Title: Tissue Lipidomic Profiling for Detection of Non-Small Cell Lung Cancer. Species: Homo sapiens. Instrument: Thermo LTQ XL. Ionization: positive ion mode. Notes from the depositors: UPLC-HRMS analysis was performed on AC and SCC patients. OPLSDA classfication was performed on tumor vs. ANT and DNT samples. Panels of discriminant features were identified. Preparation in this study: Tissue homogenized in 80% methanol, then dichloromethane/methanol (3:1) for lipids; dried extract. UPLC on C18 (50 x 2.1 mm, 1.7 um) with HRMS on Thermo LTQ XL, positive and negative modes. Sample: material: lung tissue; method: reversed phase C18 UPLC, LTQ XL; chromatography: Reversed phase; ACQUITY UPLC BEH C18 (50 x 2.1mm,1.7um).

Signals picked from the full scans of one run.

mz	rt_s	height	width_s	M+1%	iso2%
559.5161	864	2.5e5	38	-	-
556.4925	864	2.3e5	13	-	-
698.5916	864	2.2e5	32	-	-
425.3773	864	1.8e5	28	-	-
623.5597	865	2.0e6	10	51	-
663.4526	865	1.2e6	35	44	13
1056.2744	865	8.5e5	10	104	99
607.5636	865	7.0e5	12	44	-
624.5914	865	5.8e5	10	46	-
610.5392	865	4.2e5	38	-	-
367.3203	865	3.7e5	13	-	-
780.6686	865	3.4e5	32	-	-
834.6745	865	2.6e5	8	-	-
651.6462	865	2.5e5	8	-	-
712.6059	865	2.5e5	46	-	-
644.5300	865	2.4e5	22	-	-
997.3078	865	2.3e5	7	-	-
686.5551	865	2.0e5	20	-	-
782.6442	865	1.5e5	17	-	-
784.6199	867	2.7e6	15	47	-
102.1314	867	2.2e6	33	-	-
624.6397	867	1.6e6	46	51	-
764.5728	867	1.2e6	41	51	-
671.5575	867	1.0e6	10	47	-
1136.8008	867	7.2e5	12	74	-
750.5582	867	6.1e5	43	-	-
680.4792	867	4.7e5	30	46	-
687.5330	867	3.9e5	7	-	-
657.5801	867	3.9e5	23	-	-
710.6634	867	3.5e5	7	-	-
589.5545	867	2.9e5	15	-	-
636.5558	867	2.5e5	38	-	-
572.5242	867	2.5e5	52	-	-
806.6829	867	2.2e5	10	-	-
756.6325	867	2.0e5	53	-	-
738.6227	867	1.9e5	56	-	-
549.4878	867	1.5e5	25	-	-
798.6804	869	1.0e6	12	53	-
719.7379	869	6.4e5	10	46	-
733.7526	869	5.4e5	12	50	-
580.6012	869	4.4e5	8	-	-
693.6208	869	3.8e5	20	-	-
103.1119	869	2.0e5	17	-	-
768.6670	869	1.9e5	20	-	-
810.6353	870	2.3e6	13	48	17
693.7203	870	5.7e5	10	-	-
708.7353	870	3.8e5	30	-	-
930.7731	870	2.8e5	25	74	-
902.7426	870	1.9e5	17	-	-
684.2010	870	1.8e5	27	-	-
867.6610	870	1.7e5	10	-	-
686.5831	872	2.2e6	18	50	-
920.7085	872	1.3e6	10	56	-
860.6354	872	1.2e6	15	60	-
863.6962	872	1.1e6	13	44	-
818.6618	872	9.3e5	12	64	41
672.6184	872	8.3e5	27	-	-
760.6155	872	7.2e5	15	35	-
707.7360	872	5.1e5	12	-	-
786.6305	872	3.5e5	13	-	-
658.6449	872	2.8e5	10	-	-
905.7621	872	1.5e5	10	-	-
612.6077	874	2.2e5	10	-	-
781.6726	874	1.5e5	32	-	-
894.6926	875	2.1e6	12	55	-
184.0732	875	2.0e6	13	-	-
974.7488	875	1.0e6	10	44	-
124.9998	875	5.1e5	12	-	-
203.9231	875	4.2e5	12	-	-
204.1739	875	2.2e5	8	-	-
680.5127	875	1.7e5	27	-	-
706.6812	875	1.5e5	12	-	-
853.6519	877	2.0e6	13	53	23
815.6173	877	1.5e6	12	-	-
772.2712	877	6.3e5	12	73	55
656.6334	877	5.5e5	13	44	-
843.1568	877	5.5e5	10	-	-
915.6206	877	5.1e5	13	57	-
836.6482	877	4.3e5	10	-	-
722.7198	877	3.7e5	30	-	-
102.1559	877	2.9e5	83	-	-
815.5726	877	2.6e5	12	-	-
892.7154	877	2.4e5	8	-	-
244.6054	877	1.6e5	8	-	-
709.6851	877	1.5e5	17	-	-
674.6430	879	2.6e6	12	40	-
866.6969	879	1.3e6	10	43	-
723.7295	879	5.3e5	12	59	-
709.7162	879	4.4e5	10	68	-
182.0091	879	1.7e5	17	-	-
772.6208	879	1.4e5	8	-	-
671.6129	880	3.0e6	25	-	-
828.6452	880	1.7e6	12	58	-
682.5976	880	5.5e5	20	-	-
644.5944	880	5.1e5	17	52	-
708.6117	880	3.6e5	13	57	-
692.6614	880	3.4e5	18	-	-
654.6028	880	3.3e5	17	47	-
696.6184	880	2.6e5	27	-	-
892.6734	880	2.2e5	13	-	-
660.5684	880	1.8e5	12	-	-
113.9639	880	1.6e5	17	-	-
654.6382	880	1.4e5	15	-	-
906.7289	882	2.0e6	18	50	17
707.6760	882	1.2e6	20	42	-
483.4554	882	4.1e5	8	-	-
102.1156	882	3.9e5	12	-	-
610.6244	882	3.6e5	52	-	-
718.6321	882	3.5e5	17	49	-
482.9532	882	3.5e5	10	-	-
626.6447	882	1.6e5	10	-	-
684.6506	882	1.4e5	15	-	-
698.2544	882	1.3e5	15	-	-
802.6307	884	2.5e6	10	51	17
852.6451	884	9.4e5	12	-	-
760.6445	884	5.7e5	10	63	-
676.6224	884	4.6e5	13	55	-
659.5953	884	3.7e5	13	54	-
822.6366	884	1.4e5	8	-	-
608.5962	884	1.3e5	27	-	-
900.6680	885	3.9e5	17	52	-
100.6949	885	3.3e5	7	-	-
100.8061	885	2.8e5	7	-	-
858.6898	885	2.6e5	17	-	-
671.5756	885	2.3e5	8	-	-
144.1018	885	1.9e5	114	-	-
651.6458	887	2.5e6	13	14	-
834.6773	887	1.6e6	10	50	12
620.6333	887	1.1e6	12	-	-
621.6291	887	7.8e5	45	-	-
794.6851	887	7.0e5	15	72	-
1131.2939	887	6.3e5	10	96	57
896.6350	887	6.2e5	15	51	-
1130.2929	887	5.5e5	17	-	-
644.6332	887	5.1e5	18	53	-
768.6712	887	3.2e5	13	-	-
647.5757	887	2.7e5	7	-	-
734.6274	887	1.9e5	18	-	-
689.6436	887	1.8e5	10	-	-
371.3154	887	1.8e5	17	-	-
728.6007	887	1.4e5	12	-	-
860.6951	887	1.4e5	8	-	-
367.3356	889	1.3e6	18	30	-
295.2265	889	6.7e5	12	-	-
102.1166	889	4.1e5	27	-	-
750.6755	889	3.4e5	13	72	-
536.4372	889	2.0e5	8	-	-
137.0457	889	1.7e5	95	-	-
172.1524	889	1.6e5	13	-	-
126.0550	889	1.5e5	50	-	-
830.6980	890	2.6e6	8	65	21
663.5703	890	5.4e5	13	55	-
764.6899	890	3.7e5	13	59	-
277.2160	890	3.3e5	12	-	-
687.5646	890	2.0e5	10	-	-
279.2317	890	1.8e5	27	-	-
763.7636	890	1.7e5	29	-	-
909.7116	890	1.6e5	12	-	-
213.1597	890	1.5e5	12	-	-
565.5193	890	1.5e5	15	-	-
588.5507	890	1.4e5	15	-	-
652.6706	892	2.2e6	55	47	-
662.6437	892	1.9e6	18	49	-
804.6814	892	9.5e5	12	65	26
668.6536	892	4.3e5	12	41	-
684.6245	892	3.8e5	12	-	-
851.6966	892	3.4e5	12	-	-
649.6582	892	2.4e5	24	-	-
862.6678	892	2.0e5	15	-	-
728.6549	892	1.9e5	8	-	-
820.7009	892	1.6e5	32	-	-
551.5027	892	1.6e5	59	-	-
764.6361	892	1.4e5	17	-	-
706.6700	892	1.3e5	17	-	-
618.6174	894	1.1e6	12	43	-
658.6100	894	6.9e5	12	34	-
904.7575	894	4.2e5	22	54	-
932.7885	894	3.6e5	12	50	-
906.7732	894	3.4e5	17	90	-
690.5788	894	2.0e5	8	-	-
931.7780	894	1.7e5	30	-	-
139.9878	894	1.6e5	77	-	-
591.4953	894	1.5e5	25	-	-
741.6419	894	1.5e5	20	-	-
702.6384	894	1.4e5	12	-	-
341.3045	895	1.1e6	12	-	-
144.9820	895	2.5e5	159	-	-
617.5110	895	2.1e5	15	-	-
626.6064	895	2.0e5	8	-	-
691.6379	895	2.0e5	8	-	-
782.6849	895	1.8e5	23	-	-
773.2731	895	1.3e5	17	-	-
861.7366	895	1.2e5	12	-	-
663.5316	897	1.6e6	10	46	12
668.6179	897	1.6e6	12	51	-
694.6338	897	9.4e5	12	57	-
786.6343	897	7.3e5	12	45	-
673.5726	897	5.5e5	12	60	-
625.5754	897	4.1e5	8	-	-
699.5910	897	3.0e5	25	-	-
689.5463	897	2.5e5	7	-	-
826.7107	897	2.1e5	25	-	-
722.6277	897	2.1e5	18	58	-
853.7287	897	1.8e5	20	-	-
633.5811	897	1.7e5	10	-	-
911.7283	897	1.7e5	25	-	-
879.7440	897	1.5e5	25	-	-
666.6390	897	1.4e5	44	-	-
453.8454	897	1.1e5	12	-	-
720.6487	899	4.9e5	10	58	-
725.6050	899	1.7e5	10	-	-
678.6372	899	1.6e5	29	-	-
898.7242	900	1.3e6	15	60	23
721.7531	900	9.5e5	12	61	17
684.6128	900	4.5e5	17	56	-
608.6335	900	4.4e5	10	-	-
912.7656	900	3.4e5	23	61	-
660.6641	900	3.3e5	13	-	-
839.6686	900	2.4e5	10	-	-
102.0166	900	1.5e5	29	-	-
102.1108	900	1.3e5	47	-	-
447.3467	900	1.3e5	20	-	-
119.0898	900	1.2e5	18	-	-
872.7087	902	2.4e6	10	52	15
812.6527	902	2.4e6	13	53	20
735.7688	902	1.0e6	12	57	-
846.2919	902	6.9e5	7	57	50
846.6905	902	6.3e5	8	43	23
383.3304	902	4.9e5	22	33	-
656.6317	902	4.8e5	10	44	-
795.6279	902	4.4e5	10	73	-
817.6090	902	3.2e5	10	-	-
922.7234	902	3.2e5	13	56	-
888.6684	902	2.2e5	12	-	-
924.7369	902	1.9e5	13	-	-
878.7426	902	1.7e5	40	-	-
715.5851	902	1.6e5	22	-	-
852.7268	902	1.5e5	19	-	-
364.2260	902	1.4e5	22	-	-
917.7175	902	1.3e5	17	-	-
710.6279	904	7.7e5	20	57	-
767.6534	904	2.6e5	13	-	-
808.7011	904	2.4e5	52	59	-
886.7492	904	2.3e5	25	66	-
700.5960	904	2.0e5	22	-	-
746.6653	904	1.8e5	15	-	-
213.1597	904	1.4e5	49	-	-
780.6695	904	1.3e5	12	-	-
457.4361	904	1.1e5	20	-	-
172.0967	904	1.1e5	20	-	-
843.7307	905	2.4e6	12	54	16
676.6593	905	1.9e6	13	50	-
736.6440	905	1.6e6	13	55	-
116.1460	905	8.2e5	10	-	-
698.6378	905	5.1e5	15	65	-
658.6490	905	4.3e5	13	55	-
102.1559	905	3.3e5	50	-	-
741.5993	905	2.3e5	17	-	-
190.0498	905	1.8e5	66	-	-
371.3154	905	1.7e5	69	-	-
777.7789	905	1.6e5	10	-	-
865.7120	905	1.5e5	15	-	-
172.1331	905	1.4e5	76	-	-
172.1524	905	1.1e5	39	-	-
737.7479	907	1.2e6	10	39	17
762.6595	907	1.1e6	17	54	-
709.6918	907	2.6e5	12	-	-
856.6766	907	2.1e5	10	67	-
880.7561	907	1.6e5	44	-	-
567.4302	907	1.4e5	45	-	-
690.6749	907	1.4e5	13	-	-
178.1338	907	1.4e5	40	-	-
297.2422	907	1.3e5	40	-	-
210.0841	907	1.2e5	42	-	-
624.5917	907	1.1e5	12	-	-
721.6889	907	1.1e5	10	-	-
193.1588	907	1.1e5	30	-	-
195.1227	907	1.0e5	15	-	-
751.7635	909	1.3e6	12	55	17
788.6750	909	1.1e6	22	53	-
688.5992	909	7.0e5	12	44	-
793.6309	909	3.0e5	8	42	-
767.6149	909	2.5e5	19	-	-
796.6997	909	2.0e5	59	72	-
1002.7725	909	1.7e5	8	-	-
399.3466	909	1.7e5	87	-	-
601.5186	909	1.5e5	37	-	-
562.4831	909	1.4e5	25	-	-
139.1229	909	1.3e5	40	-	-
143.9590	909	1.1e5	19	-	-
230.1397	909	1.1e5	17	-	-
830.6625	911	1.9e6	10	51	13
1028.7879	911	3.9e5	10	59	-
575.5028	911	2.4e5	20	-	-
549.4699	911	2.3e5	132	-	-
824.7312	911	2.3e5	67	-	-
902.6837	911	2.2e5	12	-	-
1054.8021	911	2.1e5	12	61	-
852.6447	911	2.0e5	13	78	-
835.7200	911	1.7e5	39	-	-
186.0438	911	1.3e5	35	-	-
747.6058	911	1.2e5	13	-	-
849.7354	911	1.2e5	25	-	-
163.0941	911	1.1e5	32	-	-
724.6436	912	8.6e5	22	48	-
413.2661	912	2.5e5	46	-	-
397.3030	912	2.0e5	54	-	-
712.6798	912	1.7e5	20	-	-
728.6542	912	1.6e5	12	-	-
117.1495	912	1.5e5	64	-	-
268.1541	912	1.3e5	54	-	-
559.5160	912	1.2e5	29	-	-
317.1148	912	1.1e5	14	-	-
116.1391	914	3.8e5	17	-	-
648.6631	914	2.0e5	15	-	-
704.6531	914	1.3e5	25	-	-
827.6718	914	1.2e5	27	-	-
768.6187	914	1.2e5	10	-	-
888.7643	916	4.9e5	35	-	-
916.7939	916	3.9e5	44	-	-
893.7189	916	2.5e5	25	67	-
429.4051	916	1.9e5	45	-	-
881.7594	916	1.8e5	22	-	-
855.7434	916	1.7e5	20	-	-
664.6591	917	7.0e5	15	53	-
914.7803	917	3.4e5	44	76	-
686.6411	917	3.4e5	17	-	-
822.7158	917	2.8e5	40	57	-
884.7416	917	2.6e5	15	-	-
832.7108	917	2.5e5	15	76	-
646.6486	917	2.2e5	15	-	-
729.5993	917	2.0e5	22	53	-
841.6864	917	1.9e5	20	-	-
730.6696	917	1.5e5	25	-	-
702.6394	917	1.3e5	12	-	-
464.3735	917	1.2e5	24	-	-
868.7107	917	1.1e5	15	-	-
750.6593	919	1.3e6	22	53	-
102.1204	919	5.6e5	10	-	-
406.3288	919	5.5e5	54	-	-
858.7265	919	5.4e5	14	57	32
755.6142	919	3.2e5	17	48	-
966.7523	919	3.2e5	8	61	-
863.7522	919	2.1e5	30	-	-
189.0732	919	1.5e5	44	-	-
896.7403	919	1.4e5	24	-	-
432.2803	919	1.3e5	17	-	-
697.6881	919	1.3e5	17	-	-
301.1409	921	3.0e5	44	-	-
727.6205	921	2.7e5	12	-	-
889.7681	921	2.6e5	45	-	-
837.7352	921	2.4e5	49	-	-
840.6841	921	2.0e5	27	-	-
890.7237	921	1.6e5	10	-	-
682.6121	921	1.3e5	7	-	-
920.3103	922	4.3e5	10	84	87
670.6344	922	2.3e5	10	-	-
916.7388	922	2.1e5	19	-	-
917.7426	922	2.0e5	15	-	-
317.1446	922	1.9e5	49	-	-
303.2251	922	1.9e5	47	-	-
445.3673	922	1.8e5	57	-	-
158.1175	922	1.7e5	92	-	-
692.6539	922	1.7e5	35	-	-
284.2945	922	1.4e5	24	-	-
972.8559	922	1.3e5	12	-	-
628.5865	922	1.2e5	17	-	-
226.2123	922	1.2e5	25	-	-
885.7481	922	1.1e5	12	-	-
892.7373	924	1.6e6	24	56	20
239.2246	924	8.2e5	49	-	-
696.6489	924	6.1e5	12	53	-
722.6647	924	5.4e5	15	53	-
814.6928	924	4.9e5	22	-	-
897.6915	924	3.3e5	14	59	-
706.6698	924	2.4e5	14	-	-
748.6803	924	2.2e5	12	-	-
696.6846	924	2.1e5	37	-	-
848.7321	924	1.9e5	50	-	-
913.6672	924	1.8e5	14	-	-
926.7539	924	1.7e5	8	-	-
694.6698	924	1.6e5	32	-	-
226.1800	924	1.5e5	74	-	-
712.6441	926	1.4e6	14	45	12
776.6740	926	8.8e5	17	73	-
942.7525	926	6.3e5	15	75	-
900.7383	926	5.1e5	10	68	-
836.7315	926	4.5e5	34	-	-
636.6642	926	3.8e5	12	57	-
862.7475	926	3.7e5	35	-	-
759.5905	926	3.7e5	10	-	-
701.6047	926	3.5e5	10	35	-
717.6006	926	3.4e5	10	36	-
850.7463	926	3.2e5	47	47	-
781.6310	926	2.4e5	14	-	-
117.1435	926	1.9e5	7	-	-
756.7010	926	1.9e5	10	-	-
707.6712	926	1.9e5	15	-	-
662.6794	926	1.7e5	8	-	-
876.7631	926	1.6e5	37	-	-
